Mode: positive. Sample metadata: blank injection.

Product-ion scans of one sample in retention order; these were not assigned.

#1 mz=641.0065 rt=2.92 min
239.0880 20
268.9797 18
301.1053 20
357.8621 16
366.4032 22
371.8695 17
573.9994 22
602.0205 100
629.0353 19
641.0101 67

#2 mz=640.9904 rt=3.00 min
283.1485 26
307.9265 24
428.7644 34
481.0319 31
498.8866 25
501.9347 27
511.0647 37
582.0114 33
602.0173 100
603.0385 33

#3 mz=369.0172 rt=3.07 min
101.0582 74
216.9249 95
236.9907 87
247.9243 100
251.0455 76
317.2965 74
329.9565 87
334.9561 71
339.0050 84
348.7352 100

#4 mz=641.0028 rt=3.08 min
156.9493 25
289.9769 30
458.9482 23
462.8566 23
485.3858 23
539.9970 31
563.1422 22
601.9874 28
602.0270 39
640.9973 100

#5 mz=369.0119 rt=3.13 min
98.9954 67
226.9335 69
258.0047 69
282.8566 85
317.9616 92
327.0094 67
348.6791 72
349.0024 69
355.2808 85
357.3677 100

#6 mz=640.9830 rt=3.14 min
191.0111 23
213.0435 23
270.9949 32
310.0488 25
457.4792 32
478.8752 22
509.9742 21
578.7839 29
602.0241 100
622.0258 44

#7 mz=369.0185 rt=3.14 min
170.9910 43
177.0094 43
207.0095 41
218.9667 42
247.9334 52
265.0218 41
294.7050 58
339.7047 62
349.0023 100
359.9983 52

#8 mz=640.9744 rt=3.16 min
267.9797 43
394.8690 56
410.9965 57
446.1884 46
454.9325 43
571.9534 44
574.4372 43
587.9184 41
602.0200 100
639.0594 41

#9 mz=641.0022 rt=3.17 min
224.9154 30
239.1000 37
262.0086 33
266.9306 34
291.9489 41
478.1321 32
540.0237 37
602.0157 62
623.0266 35
640.9997 100

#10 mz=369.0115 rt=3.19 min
86.0976 45
225.0224 81
246.9302 58
247.9336 100
254.9127 55
280.9402 45
307.0017 52
314.9437 50
352.2277 45
358.0085 69

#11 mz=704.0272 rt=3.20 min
165.0844 5
262.1204 7
452.8397 8
563.2888 8
603.2667 6
622.0230 18
628.1265 6
643.0071 7
644.0103 100
645.0130 18

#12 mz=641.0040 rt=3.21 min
231.0432 25
264.9231 22
282.9185 21
349.9488 26
522.9390 23
582.0099 32
602.0206 100
637.9617 46
639.2659 24
641.0059 86

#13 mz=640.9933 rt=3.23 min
331.9294 23
340.9801 29
468.9081 34
497.4696 27
516.8592 39
562.0207 42
582.0223 24
585.3545 26
602.0322 100
622.0291 42

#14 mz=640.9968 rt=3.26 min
229.9813 21
246.0052 17
284.9516 21
436.9019 17
437.8103 21
443.4810 23
488.0501 22
493.9180 17
602.0269 32
641.0020 100

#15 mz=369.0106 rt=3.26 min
84.0461 41
138.9882 41
207.0238 41
211.0365 52
286.1587 46
309.2097 61
338.7390 54
358.0037 80
360.0178 100
369.0100 59

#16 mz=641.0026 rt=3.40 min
228.9167 21
245.9429 18
255.9952 19
307.9949 23
325.9558 23
478.9582 17
479.9883 18
582.0245 23
602.0176 69
641.0022 100

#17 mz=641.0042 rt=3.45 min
262.1013 18
517.9996 29
527.0275 20
564.5175 21
565.2350 21
577.9741 18
601.9929 26
602.0462 40
622.0368 20
641.0094 100

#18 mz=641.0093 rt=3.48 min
267.9395 35
290.9246 39
324.0526 34
421.0222 41
446.0058 41
544.8932 43
564.8907 37
582.0001 34
602.0250 100
603.0242 66

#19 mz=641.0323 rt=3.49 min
307.1050 43
328.8039 61
401.0131 64
421.4778 77
479.9303 55
506.4561 41
532.2125 46
532.9002 43
542.0422 50
602.0255 100

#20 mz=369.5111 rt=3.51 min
114.0557 39
158.9838 37
236.9147 51
244.8966 57
312.0760 52
339.0060 100
340.0094 54
349.0049 78
359.0324 45
362.9561 42

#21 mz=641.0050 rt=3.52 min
248.9953 11
351.8113 20
366.9341 13
513.8681 11
521.9958 12
599.9577 11
602.0215 40
621.7036 13
622.0287 15
641.0007 100

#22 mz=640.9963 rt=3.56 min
261.2066 45
263.9469 39
347.0596 46
418.4487 35
522.2771 36
546.1874 45
583.9160 41
588.5676 42
602.0159 100
602.9349 69

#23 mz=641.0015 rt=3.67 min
361.0575 13
415.0583 12
461.0666 12
478.9826 11
561.9496 11
602.0236 33
622.0246 15
623.0416 13
637.9683 12
641.0043 100

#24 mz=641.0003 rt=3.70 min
208.9678 27
333.0243 31
392.4717 21
410.9167 25
542.3819 31
580.9390 31
582.0250 40
589.2703 30
602.0287 50
641.0043 100

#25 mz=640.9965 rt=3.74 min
211.0344 21
289.0273 16
297.9898 20
332.9496 26
435.0780 18
484.2542 19
578.9824 22
602.0157 26
603.0214 22
641.0046 100

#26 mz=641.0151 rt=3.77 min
204.9753 87
266.9980 79
313.2616 84
350.9404 84
435.4838 76
462.9852 79
469.8903 82
496.4366 76
538.9618 82
602.0438 100

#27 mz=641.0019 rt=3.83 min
327.0601 25
386.0563 25
437.5228 36
496.0060 24
537.0717 26
560.0673 25
569.9877 25
602.0278 72
622.0217 25
641.0016 100

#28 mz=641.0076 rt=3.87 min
125.9904 12
221.1183 11
248.9386 12
319.3977 12
340.0746 13
341.4148 11
448.9204 11
602.0488 23
602.0946 11
641.0048 100

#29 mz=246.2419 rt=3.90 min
131.9898 9
167.9541 8
177.9451 8
186.0099 7
198.0123 12
202.0334 9
202.2169 8
205.0285 8
206.0308 8
246.2407 100

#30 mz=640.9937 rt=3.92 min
267.9293 43
371.9644 45
391.9763 43
462.9390 43
505.4210 43
531.8562 46
541.9971 64
552.9509 61
599.1552 61
602.0195 100

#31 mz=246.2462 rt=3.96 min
104.0734 6
117.0565 6
157.0040 5
194.9914 6
206.0084 6
221.0308 6
224.0419 6
228.2305 17
241.0202 6
246.2435 100

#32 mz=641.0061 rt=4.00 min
288.0279 24
421.8814 22
422.1225 22
487.9722 24
500.8048 23
507.9326 27
561.5100 28
602.0227 78
626.3696 28
641.0093 100

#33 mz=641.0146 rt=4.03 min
195.9647 73
214.0344 100
313.9215 78
367.0043 95
375.0358 92
375.9586 84
501.9717 76
572.0575 70
600.5475 73
602.0071 84

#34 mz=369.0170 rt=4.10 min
151.9985 35
158.9420 34
268.0065 42
288.6853 42
297.9954 38
307.9879 47
328.7276 42
339.0201 63
349.0027 100
350.0039 38

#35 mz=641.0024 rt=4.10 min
287.0139 15
302.1380 14
393.9793 15
410.0274 16
455.9581 18
590.5353 15
602.0203 33
616.0049 16
619.0878 18
641.0012 100

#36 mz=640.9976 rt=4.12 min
202.0157 26
421.9503 34
430.9615 27
436.5218 26
463.0512 31
518.0020 38
583.0209 28
586.8445 32
633.0244 28
641.0033 100

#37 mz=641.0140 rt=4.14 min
286.9941 26
293.9901 39
365.0034 36
414.0140 48
518.0060 38
555.0025 30
555.7596 30
601.0524 29
602.0227 100
622.0325 42

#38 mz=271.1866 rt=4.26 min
129.0623 10
164.0311 10
189.0111 9
210.9927 5
250.9301 9
266.1064 5
267.1254 6
271.1870 100

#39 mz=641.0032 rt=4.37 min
222.0497 27
241.9619 26
252.1219 22
268.9749 25
455.9857 24
468.7946 24
558.4448 30
602.0257 41
618.9891 21
641.0001 100

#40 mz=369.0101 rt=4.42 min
120.9743 65
243.9333 100
263.9583 65
320.9899 63
338.7446 63
339.9933 61
345.0389 69
348.7535 65
357.9997 67
360.0081 92

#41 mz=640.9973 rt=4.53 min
191.9591 72
334.9487 53
339.0222 46
427.8825 47
462.5536 61
488.4224 51
531.6066 49
595.0187 51
602.0306 56
641.0015 100

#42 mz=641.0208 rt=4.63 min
231.1257 35
274.0459 37
274.9295 37
302.1472 47
382.8493 31
477.9803 31
518.0121 36
519.0790 32
602.0141 100
622.0299 47

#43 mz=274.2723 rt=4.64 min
102.0942 4
103.0958 3
106.0878 2
212.2390 3
228.9772 3
230.0069 2
256.2630 10
257.2686 3
258.2628 3
274.2727 100

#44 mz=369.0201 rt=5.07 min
247.9339 100
268.2655 36
290.1565 36
303.0701 57
321.9583 34
330.9432 33
338.9979 37
339.7390 34
347.0092 37
349.0005 87

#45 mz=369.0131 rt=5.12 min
84.9680 46
166.0224 49
166.0396 40
265.9404 42
271.9417 51
286.9383 54
321.2470 42
348.9993 100
353.6546 42
360.0047 40

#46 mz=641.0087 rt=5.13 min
160.9415 100
256.0608 76
436.8328 82
478.4786 100
512.3548 85
514.6235 79
519.4650 88
575.6084 79
638.0470 88
641.0082 85

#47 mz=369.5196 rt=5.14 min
178.0710 73
257.0700 65
258.7963 58
279.0602 71
328.7056 62
330.9965 90
337.9954 81
348.9991 73
358.0124 100
359.0125 71

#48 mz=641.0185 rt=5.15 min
121.0234 60
381.8719 46
403.8723 48
494.9320 67
532.8726 69
555.4144 54
574.9317 52
602.0134 100
603.8276 60
639.4064 48

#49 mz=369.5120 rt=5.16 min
263.9246 45
265.9529 45
269.9400 81
276.9965 40
293.9439 39
338.9952 61
339.7465 39
340.2207 49
349.0092 100
366.9458 43

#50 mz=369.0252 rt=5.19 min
151.0254 50
212.9107 55
241.9825 52
245.9336 64
247.9341 100
296.9362 79
328.9890 52
331.7456 53
348.0058 74
360.0031 88

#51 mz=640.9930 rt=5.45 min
197.9981 45
328.1339 66
381.2513 31
429.9940 36
430.8663 52
478.9784 32
547.0494 53
577.2885 40
599.6928 36
602.0240 100

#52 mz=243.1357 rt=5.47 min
175.9698 7
181.0069 6
193.9453 8
196.0026 10
222.9426 9
222.9892 8
228.1288 11
233.0721 8
243.1344 100

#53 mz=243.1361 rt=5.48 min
98.9727 6
140.0416 7
165.9971 6
177.9966 12
206.9474 11
222.0783 11
239.9359 5
243.1346 100

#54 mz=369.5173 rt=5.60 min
153.1511 52
267.0964 49
306.9940 49
326.9601 63
329.7212 46
338.6689 67
348.0035 57
349.0006 100
349.2625 46
358.0128 70

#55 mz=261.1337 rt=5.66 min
80.9471 8
148.8997 7
168.9726 7
190.1142 5
214.0382 6
236.9143 8
238.0331 11
256.9989 6
261.1307 100

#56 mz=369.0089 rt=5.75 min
229.9251 59
247.9357 100
289.9406 58
298.7006 58
314.9461 49
325.0577 58
328.3278 51
332.9804 44
341.9440 46
367.2532 56

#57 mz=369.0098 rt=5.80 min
210.1183 45
212.9188 98
231.1209 64
247.9282 100
273.1877 45
327.9960 56
347.7127 62
349.0175 47
358.0065 76
359.9968 55

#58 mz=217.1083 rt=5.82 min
82.0724 100
137.0892 43
154.0865 43
160.0781 49
177.0062 31
211.8286 55

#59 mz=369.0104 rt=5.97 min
125.9793 50
228.9957 52
243.9433 50
247.9303 56
271.9927 75
316.9026 58
339.0049 100
349.0059 54
350.0046 58
367.2726 77

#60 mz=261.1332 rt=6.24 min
177.0067 34
200.9362 42
204.0795 46
224.0106 100
226.2489 58
246.9300 48
259.1472 38

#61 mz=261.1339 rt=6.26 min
99.9798 7
127.0759 6
181.0034 6
194.9362 7
214.0468 7
217.8413 7
220.9402 9
234.1547 9
237.0301 7
261.1318 100

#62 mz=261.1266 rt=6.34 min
144.9796 60
206.1360 60
220.9613 52
236.9430 45
237.0281 100
244.1030 55
258.0217 42

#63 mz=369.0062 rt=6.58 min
123.0768 100
136.9116 74
181.1940 76
238.1212 79
240.9836 71
330.0000 74
338.7274 76
345.9968 100
350.1042 71
367.2055 74

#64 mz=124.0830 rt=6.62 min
83.0599 8
124.0854 100

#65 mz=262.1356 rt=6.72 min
80.9498 34
101.0029 37
159.1196 32
162.0658 29
190.0209 37
191.0868 41
200.9350 31
210.0261 46
244.1482 51
262.1346 100

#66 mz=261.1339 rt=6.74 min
162.1015 5
251.0523 5
252.0415 12
259.1115 4
261.1310 100

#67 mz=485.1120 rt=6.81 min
140.9136 4
206.9204 4
223.0548 4
285.1843 4
359.0310 5
366.1070 4
385.2296 4
411.2236 4
455.5413 5
485.1140 100

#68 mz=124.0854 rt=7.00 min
123.0894 5
124.0388 15
124.0863 100

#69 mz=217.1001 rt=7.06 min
153.9423 4
200.1217 5
201.1468 5
217.1031 100

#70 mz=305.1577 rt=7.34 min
176.0439 10
231.0532 6
248.8772 10
305.1583 100

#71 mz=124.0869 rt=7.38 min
113.9606 4
124.0870 100

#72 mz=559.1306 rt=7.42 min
113.0553 3
134.9981 5
199.0152 6
224.0608 3
224.0842 4
285.0136 3
371.0981 7
373.1029 6
426.6908 3
559.1347 100

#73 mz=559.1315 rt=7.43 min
173.0470 3
203.0528 3
210.0075 2
226.0420 7
260.9897 2
286.0135 2
357.0670 5
373.0092 2
373.1050 4
559.1312 100

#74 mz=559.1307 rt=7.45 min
254.9392 3
257.2503 3
283.2825 2
285.0229 3
301.0784 4
359.0626 3
372.1051 3
374.0710 3
448.1666 3
559.1321 100

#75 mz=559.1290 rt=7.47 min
288.1178 7
288.8220 4
289.0017 5
301.0516 6
373.0886 6
456.2823 8
497.0056 6
507.5227 6
557.2092 5
559.1326 100

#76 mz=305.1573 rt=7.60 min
80.9483 6
129.9864 4
185.8759 6
203.0800 6
303.1414 14
305.1565 100

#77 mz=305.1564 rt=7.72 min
113.0592 7
138.9057 4
271.0495 5
300.8728 5
303.2240 6
305.1595 100

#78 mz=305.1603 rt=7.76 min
131.0794 10
167.9932 6
220.8850 7
303.1049 6
303.2527 6
305.1562 100

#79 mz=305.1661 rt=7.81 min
82.9448 57
87.0529 49
129.9898 60
221.1116 49
243.0892 100
245.0746 86
248.9884 94
282.9005 66

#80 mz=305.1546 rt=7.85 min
111.1127 7
147.0685 7
161.0769 6
162.9067 6
167.9993 11
173.0738 6
248.0551 6
303.1377 6
305.1537 100

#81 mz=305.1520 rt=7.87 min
97.0288 4
150.9324 5
168.0681 7
197.1853 5
217.0813 5
270.0400 4
274.9463 5
303.1774 5
305.1563 100

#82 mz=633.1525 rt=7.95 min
213.9704 2
223.0632 5
268.0112 2
299.0745 2
300.0619 3
311.3121 3
357.0762 4
372.1029 3
373.0937 3
633.1490 100

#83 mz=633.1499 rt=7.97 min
225.0488 6
319.1512 2
333.0250 2
355.0568 2
372.0876 5
373.0440 2
373.1039 3
447.1190 3
448.1249 2
633.1489 100

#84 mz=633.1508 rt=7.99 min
125.0698 3
163.0210 3
225.0377 3
283.0490 3
355.0641 4
373.0902 4
455.2406 3
545.0189 4
631.1948 3
633.1504 100

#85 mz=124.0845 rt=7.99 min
116.9684 4
124.0859 100

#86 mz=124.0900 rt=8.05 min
83.0604 100
84.8092 62

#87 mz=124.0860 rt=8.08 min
123.0903 13
124.0863 100

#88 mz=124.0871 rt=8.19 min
123.0920 15
124.0506 5
124.0861 100

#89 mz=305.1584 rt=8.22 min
163.9193 7
167.9912 9
206.9762 8
245.0760 5
260.0068 7
261.8968 6
280.9091 7
303.1365 14
305.1591 100

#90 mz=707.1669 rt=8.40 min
83.0504 4
173.0627 3
184.8970 3
223.0633 3
283.0455 3
302.1473 4
373.1003 4
431.0803 4
563.6404 3
707.1678 100

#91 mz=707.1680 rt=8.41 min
173.0852 3
278.9908 3
371.1084 3
373.0963 4
374.1021 3
416.0352 3
432.1023 3
447.1131 3
705.1354 3
707.1675 100

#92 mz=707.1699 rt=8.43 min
123.0413 4
276.8503 4
299.0548 5
300.0533 7
371.1078 7
447.1303 6
485.1537 5
490.8970 6
703.4205 4
707.1683 100

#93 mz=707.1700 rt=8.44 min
181.9451 5
184.8934 5
223.0682 6
225.0502 9
371.1052 6
373.0949 8
373.1165 6
665.9736 6
692.4095 6
707.1719 100

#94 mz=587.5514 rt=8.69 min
184.8857 7
238.9936 8
284.8108 8
320.0705 10
413.9699 9
433.9889 9
526.5064 11
558.0125 45
586.0417 58
587.5527 100

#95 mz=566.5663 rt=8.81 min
281.2922 18
282.2788 78
283.2786 13
299.3049 26
309.3270 9
310.3091 100
311.3122 17
327.3400 12
328.3389 9
566.5711 40

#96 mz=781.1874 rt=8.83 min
227.0560 4
257.2984 5
299.0627 6
359.0317 3
371.1109 5
372.1015 4
445.1177 7
623.0310 4
779.2325 4
781.1885 100

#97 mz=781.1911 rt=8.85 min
109.0712 6
225.0444 6
341.0360 5
360.0251 4
360.0609 4
372.1044 6
373.1015 4
546.6483 4
778.2501 4
781.1894 100

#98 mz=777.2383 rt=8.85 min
137.1059 54
225.0455 63
227.0434 54
281.0513 49
299.0640 72
355.0717 100
357.0710 58
371.0879 63
445.1197 50
503.1176 74

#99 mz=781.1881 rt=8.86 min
202.9090 7
263.9903 8
352.8264 7
355.0671 13
373.1027 6
445.1246 7
446.1160 7
448.7610 6
597.7089 7
781.1922 100

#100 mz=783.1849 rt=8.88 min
181.0834 7
194.1186 6
195.1450 6
220.0631 8
276.0599 6
318.9309 6
444.3174 8
681.2178 6
781.1951 100
783.1891 31

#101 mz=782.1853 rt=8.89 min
184.8854 17
208.8812 11
217.1002 11
228.9228 12
233.1744 17
431.0746 15
432.1111 14
445.9482 11
548.6406 12
782.1921 100

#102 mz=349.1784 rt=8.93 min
129.9862 5
137.1303 7
182.9465 5
214.9292 5
305.0377 5
306.1904 6
333.2798 5
347.2144 5
349.1821 100

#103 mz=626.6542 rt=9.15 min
190.9009 12
245.9375 6
247.9291 6
331.9535 6
414.9700 6
478.9993 8
541.0034 14
623.0330 100
624.0352 52
625.0328 6

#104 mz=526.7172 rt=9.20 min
90.0613 8
190.9011 100
206.9376 10
261.1176 8
261.1489 8
290.1404 8
314.8704 9
331.1536 7
471.0718 9
523.6025 12

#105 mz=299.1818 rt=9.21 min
80.9458 6
128.0539 6
129.9799 6
253.1761 8
277.9051 7
279.2223 7
283.1815 7
297.2080 9
297.2518 5
299.1808 100

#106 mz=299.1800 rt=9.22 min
86.0093 8
106.9474 8
135.1126 8
136.0534 7
190.9932 12
214.1272 6
239.2359 7
258.9111 7
285.1488 8
299.1819 100

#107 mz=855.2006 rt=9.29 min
188.9044 13
225.0388 12
286.0022 7
299.0595 18
305.1660 7
355.0698 10
357.0850 14
371.0961 16
372.0970 8
855.2078 100

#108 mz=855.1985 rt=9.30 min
150.0436 10
188.9061 12
207.0383 11
239.0784 11
257.8934 10
285.0180 12
351.2419 10
352.8143 10
357.0668 17
855.2083 100

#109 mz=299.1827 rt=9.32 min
104.0254 5
182.0873 7
225.1237 6
240.1194 7
283.1707 8
297.2265 10
299.1821 100

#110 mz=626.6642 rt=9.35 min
190.9007 12
243.9382 6
245.9337 5
267.9430 6
270.9286 5
287.9457 7
478.0038 5
541.0095 7
623.0337 100
624.0350 42

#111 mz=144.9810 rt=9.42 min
101.9478 5
121.9642 100
122.9645 5
123.9624 6
123.9900 4
131.9629 12
133.9487 6
134.9598 5
144.9798 67

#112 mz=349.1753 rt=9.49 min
258.0057 22
278.9277 26
308.2649 24
310.3498 29
346.9877 27
347.1669 100
347.2185 22
347.2541 33

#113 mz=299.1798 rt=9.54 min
169.1205 6
231.0742 8
244.1604 8
254.1758 8
299.1819 100

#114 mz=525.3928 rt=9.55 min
190.9010 100
190.9478 9
191.9005 22
208.9114 17
309.8327 12
361.1933 11
403.2992 9
433.7725 9
522.5954 17
523.3089 10

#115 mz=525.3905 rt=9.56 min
188.9049 10
190.9001 100
191.9012 17
208.9116 12
290.8369 8
357.8488 10
522.5967 30
523.2842 16
523.5984 11
525.3917 53

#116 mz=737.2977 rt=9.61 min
173.0960 8
249.1105 7
296.0889 8
416.8230 8
457.2249 11
549.2872 7
569.3877 100
570.3842 36
571.3967 14
734.5720 8

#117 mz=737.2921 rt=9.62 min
80.9530 5
190.8968 6
304.9992 7
457.2662 9
458.2574 9
459.2605 5
569.3862 100
569.4885 5
570.3824 28
571.3894 12

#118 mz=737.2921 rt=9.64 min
172.9807 7
221.0549 10
324.8018 8
327.9987 8
398.8544 10
499.0600 8
569.3800 100
570.3779 52
571.3964 11
572.3849 9
